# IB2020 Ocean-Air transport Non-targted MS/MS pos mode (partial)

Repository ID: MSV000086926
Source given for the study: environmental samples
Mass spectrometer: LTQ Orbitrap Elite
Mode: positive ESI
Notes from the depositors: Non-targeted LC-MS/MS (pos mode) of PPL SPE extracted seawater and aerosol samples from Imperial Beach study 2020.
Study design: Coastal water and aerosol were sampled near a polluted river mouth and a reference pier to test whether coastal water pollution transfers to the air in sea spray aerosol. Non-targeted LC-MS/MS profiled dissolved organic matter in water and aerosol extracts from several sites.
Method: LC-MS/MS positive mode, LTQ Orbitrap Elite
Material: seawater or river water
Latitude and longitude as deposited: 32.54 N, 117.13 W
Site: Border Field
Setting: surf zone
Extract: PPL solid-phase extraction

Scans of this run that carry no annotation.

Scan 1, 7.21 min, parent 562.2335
196.1326: 1.00 / 562.2297: 0.60 / 122.0959: 0.55 / 530.3437: 0.21 / 336.3266: 0.13 / 543.3735: 0.10 / 280.1910: 0.10 / 354.3357: 0.09 / 544.3728: 0.07 / 164.1072: 0.06 / 334.2372: 0.06 / 318.2431: 0.06 / 307.3325: 0.06

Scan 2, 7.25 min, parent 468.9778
468.9767: 1.00 / 174.0671: 0.11 / 169.0128: 0.06 / 175.0749: 0.04 / 186.0155: 0.02 / 342.0730: 0.01 / 300.9709: 0.01 / 326.9510: 0.01 / 327.0497: 0.01 / 324.0612: 0.01

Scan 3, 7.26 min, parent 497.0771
211.1474: 1.00 / 119.0851: 0.90 / 105.0695: 0.87 / 89.0417: 0.86 / 117.0697: 0.77 / 131.0850: 0.73 / 133.1013: 0.72 / 93.0694: 0.71 / 157.1002: 0.63 / 143.0849: 0.61 / 145.1008: 0.59 / 169.1013: 0.57 / 171.1161: 0.52 / 183.1163: 0.49

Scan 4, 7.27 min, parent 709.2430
709.2382: 1.00 / 550.1694: 0.31 / 549.1710: 0.22 / 637.2059: 0.10 / 551.1733: 0.08

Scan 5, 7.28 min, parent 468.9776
468.9764: 1.00 / 174.0670: 0.11 / 169.0126: 0.05 / 175.0748: 0.05 / 186.0154: 0.02 / 342.0730: 0.01 / 326.9500: 0.01 / 300.9711: 0.01 / 324.0614: 0.01

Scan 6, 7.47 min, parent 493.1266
133.0682: 1.00 / 85.0643: 0.96 / 143.0855: 0.94 / 89.0415: 0.90 / 119.0849: 0.90 / 157.1005: 0.88 / 211.1474: 0.85 / 117.0693: 0.73 / 133.1008: 0.60 / 105.0691: 0.59 / 145.1003: 0.56 / 129.0691: 0.54 / 169.1004: 0.52 / 131.0846: 0.49

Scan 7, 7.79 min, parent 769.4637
769.4619: 1.00 / 709.4402: 0.42 / 691.4260: 0.12 / 751.4371: 0.05 / 673.4072: 0.04 / 710.4348: 0.04 / 692.4111: 0.03 / 645.5328: 0.02 / 473.3555: 0.02 / 522.9255: 0.02 / 338.7827: 0.02 / 195.9114: 0.02 / 189.0578: 0.02 / 721.0743: 0.02

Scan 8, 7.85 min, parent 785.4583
785.4562: 1.00 / 725.4427: 0.18 / 726.4299: 0.10 / 767.4315: 0.09 / 708.4170: 0.05 / 707.4134: 0.04 / 514.4340: 0.03 / 136.8694: 0.03 / 665.1013: 0.03 / 706.6912: 0.03 / 526.8896: 0.03 / 233.9958: 0.03 / 349.9708: 0.03 / 684.9579: 0.03

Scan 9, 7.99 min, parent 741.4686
741.4662: 1.00 / 681.4448: 0.19 / 663.4310: 0.03 / 682.4413: 0.03 / 723.4478: 0.03 / 249.0936: 0.01 / 144.9264: 0.01 / 692.3607: 0.01 / 731.2885: 0.01 / 446.1217: 0.01 / 234.1500: 0.01 / 639.9191: 0.01 / 363.3932: 0.01 / 135.0420: 0.01

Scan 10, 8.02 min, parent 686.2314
184.0726: 1.00 / 104.1064: 0.39 / 540.3036: 0.06 / 119.8843: 0.05

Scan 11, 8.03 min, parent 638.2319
184.0726: 1.00 / 510.3404: 0.51 / 492.3313: 0.13 / 104.1064: 0.11 / 236.1479: 0.09 / 214.2546: 0.02 / 524.3665: 0.02 / 199.0039: 0.02 / 86.0956: 0.02 / 390.9120: 0.02 / 227.9841: 0.02 / 587.7867: 0.02 / 243.0174: 0.02 / 506.4477: 0.02

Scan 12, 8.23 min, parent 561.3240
561.3212: 1.00 / 551.9932: 0.03 / 91.8756: 0.02 / 82.0141: 0.02 / 50.0641: 0.02 / 68.0660: 0.02 / 92.8863: 0.02 / 69.0372: 0.02 / 517.7408: 0.02 / 409.4372: 0.02 / 269.7527: 0.02

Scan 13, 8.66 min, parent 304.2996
304.3012: 1.00 / 136.1116: 0.04 / 212.2365: 0.04 / 91.0537: 0.03 / 84.0803: 0.01

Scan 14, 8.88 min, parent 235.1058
235.1056: 1.00 / 151.0386: 0.56 / 111.0532: 0.22 / 152.0418: 0.03

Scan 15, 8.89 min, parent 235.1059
235.1055: 1.00 / 151.0386: 0.47 / 111.0532: 0.18 / 152.0419: 0.02

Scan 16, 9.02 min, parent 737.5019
737.4995: 1.00

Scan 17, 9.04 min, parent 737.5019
737.5002: 1.00 / 737.6129: 0.03 / 737.6625: 0.03

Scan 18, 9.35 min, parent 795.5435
795.5401: 1.00 / 795.7230: 0.04 / 795.6702: 0.03

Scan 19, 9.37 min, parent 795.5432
795.5399: 1.00 / 104.1061: 0.01

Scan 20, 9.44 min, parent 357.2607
357.2599: 1.00 / 357.1502: 0.04

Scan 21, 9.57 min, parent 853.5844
853.5814: 1.00 / 853.7851: 0.03 / 853.7207: 0.03

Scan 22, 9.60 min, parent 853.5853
853.5820: 1.00 / 853.7205: 0.04 / 853.7863: 0.04

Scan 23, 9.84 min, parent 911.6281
911.6232: 1.00 / 184.0720: 0.01 / 708.6942: 0.01 / 631.9697: 0.01 / 357.0432: 0.01 / 502.2945: 0.01 / 850.0242: 0.01 / 153.9973: 0.01 / 246.9456: 0.01 / 676.2791: 0.01 / 117.0996: 0.01 / 215.1016: 0.01 / 276.0222: 0.01 / 162.0699: 0.01

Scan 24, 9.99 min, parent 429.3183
429.3218: 1.00 / 429.2843: 0.17

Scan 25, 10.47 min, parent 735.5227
735.5204: 1.00 / 735.6833: 0.03 / 735.6309: 0.03

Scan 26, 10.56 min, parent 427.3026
427.2990: 1.00 / 426.2897: 0.14

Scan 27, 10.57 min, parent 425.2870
425.2864: 1.00

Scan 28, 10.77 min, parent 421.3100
421.3113: 1.00 / 281.1527: 0.43 / 403.2981: 0.36 / 83.0850: 0.30 / 265.1578: 0.30 / 199.1111: 0.30 / 237.1266: 0.26 / 173.0954: 0.12 / 263.1423: 0.11 / 117.0542: 0.10 / 319.2045: 0.10 / 227.1423: 0.09 / 281.0387: 0.09 / 213.1266: 0.08

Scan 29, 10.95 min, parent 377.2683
377.0883: 1.00 / 376.0833: 0.16 / 377.1711: 0.13 / 377.0367: 0.05 / 377.2831: 0.04 / 376.2688: 0.01

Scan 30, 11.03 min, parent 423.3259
423.3310: 1.00 / 405.3145: 0.26 / 267.1736: 0.17 / 137.1320: 0.10 / 95.0848: 0.10 / 387.2635: 0.10 / 109.1005: 0.10 / 173.0955: 0.09 / 265.1580: 0.08 / 269.1883: 0.08 / 121.1003: 0.08 / 83.0849: 0.08 / 97.1006: 0.07 / 123.1164: 0.07

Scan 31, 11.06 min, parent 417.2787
403.1898: 1.00 / 402.1810: 0.43 / 389.1746: 0.31 / 401.1733: 0.31

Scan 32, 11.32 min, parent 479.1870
474.1801: 1.00 / 274.1217: 0.47 / 260.1061: 0.44 / 451.1640: 0.43 / 261.1140: 0.25 / 316.1685: 0.24 / 456.1693: 0.23 / 275.1293: 0.22 / 246.0907: 0.16 / 191.0358: 0.15 / 419.2932: 0.14 / 479.1861: 0.14 / 288.1375: 0.13 / 263.2555: 0.12

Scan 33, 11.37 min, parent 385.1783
385.1807: 1.00 / 343.2605: 0.01 / 367.3349: 0.01 / 109.1010: 0.01 / 133.1006: 0.01

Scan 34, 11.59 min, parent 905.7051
905.7010: 1.00 / 514.9829: 0.01 / 379.8203: 0.01 / 372.2490: 0.01 / 616.1846: 0.01 / 580.0691: 0.01 / 670.9502: 0.01 / 104.9424: 0.01 / 177.1002: 0.01 / 112.9400: 0.01 / 397.7785: 0.01 / 884.0952: 0.01 / 262.2621: 0.01 / 94.9980: 0.01

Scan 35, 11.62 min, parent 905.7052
905.7017: 1.00 / 576.2171: 0.01 / 244.0114: 0.01 / 179.0402: 0.01 / 294.8142: 0.01 / 807.7103: 0.01 / 555.3425: 0.01 / 57.0781: 0.01 / 720.2177: 0.01 / 300.9501: 0.01 / 103.8935: 0.01 / 303.9122: 0.01 / 291.7536: 0.01 / 216.9172: 0.01

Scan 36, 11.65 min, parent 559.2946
559.2921: 1.00 / 558.4414: 0.01

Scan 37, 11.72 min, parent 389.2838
389.2850: 1.00 / 265.1579: 0.10 / 264.1497: 0.10 / 69.0695: 0.08 / 263.1427: 0.07 / 247.1476: 0.05 / 83.0855: 0.03 / 249.1268: 0.03 / 245.1320: 0.02 / 176.8521: 0.01 / 327.1969: 0.01 / 347.6933: 0.01 / 133.1013: 0.01 / 52.9579: 0.01

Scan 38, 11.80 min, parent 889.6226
889.6179: 1.00 / 755.8556: 0.01 / 755.9656: 0.01 / 255.2111: 0.01 / 318.9223: 0.01 / 535.3433: 0.01 / 381.7156: 0.01 / 278.7131: 0.01 / 592.9213: 0.01 / 387.4370: 0.01 / 69.9742: 0.01 / 110.9392: 0.01 / 603.6978: 0.01 / 529.0865: 0.01

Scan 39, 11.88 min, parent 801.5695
801.5667: 1.00

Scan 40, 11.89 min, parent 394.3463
394.3472: 1.00 / 173.0949: 0.07 / 174.0990: 0.04 / 207.1216: 0.01 / 207.1839: 0.01 / 141.1318: 0.01 / 356.2536: 0.01 / 77.9104: 0.01 / 328.0530: 0.01 / 130.9797: 0.01 / 291.2689: 0.01 / 341.8743: 0.01 / 312.6638: 0.01 / 50.0683: 0.01

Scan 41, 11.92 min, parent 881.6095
881.6049: 1.00 / 367.1115: 0.93 / 323.0851: 0.87 / 487.3591: 0.82 / 531.3845: 0.68 / 411.1381: 0.50 / 443.3332: 0.46 / 575.4093: 0.39 / 455.1634: 0.27 / 279.0587: 0.24 / 399.3067: 0.20 / 549.3174: 0.16 / 469.3492: 0.12 / 381.2924: 0.11

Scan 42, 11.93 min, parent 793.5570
793.5541: 1.00 / 323.0853: 0.71 / 367.1115: 0.68 / 487.3587: 0.66 / 443.3324: 0.65 / 399.3063: 0.31 / 279.0598: 0.25 / 549.3197: 0.09 / 337.2703: 0.08 / 531.3780: 0.08 / 381.2939: 0.08 / 523.2923: 0.07 / 567.3165: 0.07 / 479.2679: 0.06

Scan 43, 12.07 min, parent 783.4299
555.2189: 1.00 / 783.4260: 0.45 / 556.2223: 0.23 / 270.9850: 0.12 / 273.1793: 0.09 / 329.0264: 0.05 / 288.9958: 0.02 / 453.2812: 0.02 / 307.2243: 0.01

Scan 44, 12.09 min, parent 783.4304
555.2186: 1.00 / 783.4255: 0.43 / 556.2214: 0.22 / 270.9850: 0.12 / 273.1789: 0.09 / 329.0266: 0.04 / 288.9949: 0.02 / 453.2801: 0.01 / 230.9938: 0.01

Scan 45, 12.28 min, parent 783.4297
555.2179: 1.00 / 783.4244: 0.49 / 556.2216: 0.18 / 270.9846: 0.10 / 273.1790: 0.10 / 329.0262: 0.04 / 288.9962: 0.02 / 453.2818: 0.02 / 230.9929: 0.02 / 470.2744: 0.02 / 533.2316: 0.01

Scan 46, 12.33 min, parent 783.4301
555.2178: 1.00 / 783.4246: 0.46 / 556.2217: 0.18 / 270.9846: 0.10 / 273.1788: 0.09 / 329.0265: 0.05 / 288.9935: 0.03 / 469.2764: 0.02 / 470.2760: 0.02 / 453.2777: 0.02 / 307.2222: 0.01 / 554.3334: 0.01

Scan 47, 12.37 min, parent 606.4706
606.4697: 1.00 / 348.2494: 0.46 / 334.2355: 0.26 / 352.2500: 0.05 / 124.0037: 0.02 / 349.2520: 0.02 / 362.2640: 0.01 / 281.2068: 0.01 / 443.3332: 0.01 / 367.1106: 0.01 / 323.0857: 0.01 / 320.2238: 0.01 / 487.3488: 0.01 / 399.3069: 0.01

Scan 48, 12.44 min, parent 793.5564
793.5535: 1.00 / 323.0854: 0.63 / 443.3326: 0.61 / 487.3589: 0.57 / 367.1115: 0.53 / 399.3067: 0.39 / 279.0596: 0.27 / 531.3773: 0.08 / 505.2845: 0.08 / 523.2896: 0.08 / 337.2684: 0.07 / 355.2784: 0.06 / 381.2935: 0.06 / 567.3207: 0.05

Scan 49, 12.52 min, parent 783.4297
555.2181: 1.00 / 783.4242: 0.50 / 273.1790: 0.10 / 270.9849: 0.09 / 329.0262: 0.05 / 288.9959: 0.03 / 556.2203: 0.02 / 286.2466: 0.02 / 522.4570: 0.02 / 307.2241: 0.02 / 155.8487: 0.01 / 453.2802: 0.01 / 312.2605: 0.01 / 86.1040: 0.01

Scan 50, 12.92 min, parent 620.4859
620.4783: 1.00 / 348.2494: 0.91 / 334.2431: 0.06 / 406.1995: 0.06 / 299.2396: 0.06 / 227.2013: 0.04 / 244.1700: 0.04 / 347.4140: 0.04 / 362.2659: 0.04 / 352.2511: 0.04 / 75.9986: 0.04 / 240.8293: 0.04 / 518.8871: 0.04 / 78.9916: 0.04

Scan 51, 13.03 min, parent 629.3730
629.3707: 1.00

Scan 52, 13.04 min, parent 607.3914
607.3929: 1.00 / 467.2291: 0.18 / 379.1853: 0.18 / 537.3066: 0.14 / 365.1744: 0.09 / 135.0853: 0.05 / 412.8320: 0.04 / 143.0281: 0.04 / 220.7683: 0.04 / 274.7887: 0.04 / 291.1660: 0.04 / 276.1894: 0.04 / 317.9465: 0.04 / 125.8747: 0.04

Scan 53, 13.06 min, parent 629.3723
629.3704: 1.00

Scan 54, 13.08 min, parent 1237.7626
630.3741: 1.00 / 629.3696: 0.55 / 631.3755: 0.49 / 337.3076: 0.10 / 537.3046: 0.06 / 104.0024: 0.05 / 879.9365: 0.05 / 815.1633: 0.05 / 483.9680: 0.05 / 125.8747: 0.05 / 487.8851: 0.05 / 419.9639: 0.05 / 98.1143: 0.05 / 151.0235: 0.05

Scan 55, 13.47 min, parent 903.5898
903.5863: 1.00 / 89.0594: 0.04 / 133.0857: 0.03 / 249.8601: 0.02 / 200.8857: 0.02 / 221.1158: 0.02 / 56.0202: 0.02 / 554.4846: 0.02 / 199.2326: 0.02 / 810.2466: 0.02 / 212.7492: 0.02 / 147.8843: 0.02 / 551.4069: 0.02 / 277.2044: 0.02

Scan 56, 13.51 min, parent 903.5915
903.5856: 1.00 / 227.0493: 0.02 / 83.9589: 0.02 / 641.7273: 0.02 / 266.9333: 0.02 / 691.8307: 0.02 / 139.9754: 0.02 / 85.1002: 0.02 / 324.0994: 0.02 / 50.0490: 0.02 / 175.0396: 0.02 / 131.9345: 0.02 / 200.9216: 0.02

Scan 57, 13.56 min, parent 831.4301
555.2190: 1.00 / 831.4192: 0.55 / 603.2186: 0.54 / 556.2230: 0.28 / 270.9849: 0.19 / 604.2228: 0.18 / 355.0688: 0.17 / 299.0606: 0.16 / 239.0941: 0.12 / 321.1788: 0.11 / 329.0261: 0.10 / 273.1797: 0.09 / 359.0271: 0.08 / 167.0553: 0.07

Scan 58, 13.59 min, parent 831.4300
555.2185: 1.00 / 831.4213: 0.58 / 603.2184: 0.56 / 556.2219: 0.26 / 270.9846: 0.24 / 604.2214: 0.19 / 355.0685: 0.13 / 321.1788: 0.13 / 329.0262: 0.12 / 299.0605: 0.12 / 273.1793: 0.10 / 239.0940: 0.09 / 359.0273: 0.07 / 167.0548: 0.05

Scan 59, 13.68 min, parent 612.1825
357.0663: 1.00 / 239.0939: 0.58 / 355.0682: 0.56 / 91.0568: 0.44 / 299.0608: 0.42 / 301.0584: 0.36 / 356.0691: 0.34 / 167.0545: 0.33 / 241.0907: 0.29 / 420.9920: 0.21 / 375.0760: 0.20 / 240.0941: 0.19 / 285.0078: 0.19 / 287.0093: 0.14

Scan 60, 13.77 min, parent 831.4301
555.2182: 1.00 / 603.2181: 0.67 / 831.4208: 0.62 / 270.9848: 0.23 / 556.2227: 0.17 / 604.2214: 0.13 / 321.1782: 0.12 / 273.1790: 0.11 / 329.0270: 0.10 / 288.9954: 0.04 / 501.2759: 0.02 / 230.9932: 0.02 / 227.2001: 0.02 / 323.0384: 0.02

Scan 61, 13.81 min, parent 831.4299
555.2181: 1.00 / 603.2180: 0.62 / 270.9847: 0.23 / 329.0261: 0.15 / 321.1778: 0.12 / 273.1782: 0.08 / 556.2247: 0.06 / 604.2215: 0.05 / 288.9955: 0.05 / 285.2418: 0.03 / 501.2795: 0.02 / 185.0285: 0.02 / 771.4904: 0.02 / 230.9932: 0.01

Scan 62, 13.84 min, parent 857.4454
555.2182: 1.00 / 857.4412: 0.44 / 629.2334: 0.19 / 270.9844: 0.12 / 347.1946: 0.11 / 329.0255: 0.08 / 273.1776: 0.04 / 556.2174: 0.02 / 288.9941: 0.02 / 603.2097: 0.02 / 581.2260: 0.02 / 496.9152: 0.02 / 471.1586: 0.01 / 647.0316: 0.01

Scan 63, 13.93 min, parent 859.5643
859.5621: 1.00 / 557.2184: 0.13 / 556.2233: 0.09 / 555.2192: 0.07 / 583.2469: 0.06 / 633.4377: 0.04 / 631.2294: 0.03 / 630.2314: 0.03 / 198.9746: 0.02 / 375.2503: 0.02 / 119.0077: 0.02 / 173.1096: 0.02 / 116.0843: 0.02 / 621.5157: 0.02

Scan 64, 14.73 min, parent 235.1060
235.1042: 1.00 / 151.0383: 0.48 / 111.0529: 0.17 / 217.1213: 0.07 / 175.1112: 0.06 / 175.0748: 0.06 / 179.1054: 0.05 / 207.0513: 0.04 / 217.0844: 0.04 / 189.1262: 0.04 / 161.0958: 0.04 / 207.1000: 0.04 / 189.0894: 0.04 / 147.0793: 0.03

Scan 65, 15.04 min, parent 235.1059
235.1044: 1.00 / 151.0382: 0.51 / 111.0529: 0.18 / 175.1110: 0.06 / 175.0748: 0.05 / 217.1202: 0.05 / 179.1062: 0.04 / 193.1206: 0.04 / 189.1260: 0.03 / 193.0852: 0.03 / 161.0955: 0.03 / 217.0836: 0.03 / 217.1583: 0.03 / 207.1001: 0.02

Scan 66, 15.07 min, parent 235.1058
235.1066: 1.00 / 151.0383: 0.48 / 111.0529: 0.17 / 217.1216: 0.08 / 179.1057: 0.06 / 175.1109: 0.05 / 175.0746: 0.05 / 217.0853: 0.04 / 189.0913: 0.03 / 207.1014: 0.03 / 189.1275: 0.03 / 147.0805: 0.03 / 161.0963: 0.03 / 147.1167: 0.03
